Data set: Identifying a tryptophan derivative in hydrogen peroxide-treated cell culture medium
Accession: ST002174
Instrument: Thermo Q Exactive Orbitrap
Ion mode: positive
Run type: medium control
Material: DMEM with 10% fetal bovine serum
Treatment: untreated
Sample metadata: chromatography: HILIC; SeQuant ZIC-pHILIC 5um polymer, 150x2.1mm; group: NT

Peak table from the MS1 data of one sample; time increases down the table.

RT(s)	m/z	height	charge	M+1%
406	114.0318	5.6e4	-	-
406	213.0931	5.0e4	-	-
406	211.9254	4.8e4	-	-
406	286.0852	4.3e4	-	-
406	169.0935	4.2e4	-	-
406	209.0679	3.5e4	-	-
406	229.1539	3.5e4	-	-
406	461.6277	3.4e4	-	-
406	165.4940	3.4e4	-	-
407	166.2019	3.7e5	1	9
407	165.9687	3.6e5	1	10
407	212.1500	2.1e5	-	-
407	120.1522	1.7e5	-	-
407	120.0088	1.6e5	-	-
407	316.1354	9.6e4	-	-
407	176.2398	9.4e4	-	-
407	175.9851	8.8e4	-	-
407	103.0734	7.2e4	-	-
407	295.1570	6.5e4	-	-
407	397.1098	5.4e4	-	-
407	211.0528	5.0e4	-	-
407	204.0416	4.3e4	-	-
407	270.1077	3.6e4	-	-
407	98.0605	3.4e4	-	-
409	331.1277	2.1e5	1	22
409	162.0759	1.9e5	-	-
409	167.1279	1.8e5	-	-
409	129.1309	1.6e5	-	-
409	188.0312	9.7e4	-	-
409	221.1164	8.1e4	-	-
409	165.8268	5.3e4	-	-
409	212.2620	5.0e4	-	-
409	213.0938	4.5e4	-	-
409	369.1106	4.4e4	-	-
409	177.1187	4.3e4	-	-
409	166.6753	4.1e4	-	-
409	129.0242	3.5e4	-	-
409	157.0790	3.3e4	-	-
409	129.1842	3.3e4	-	-
409	226.1951	3.1e4	-	-
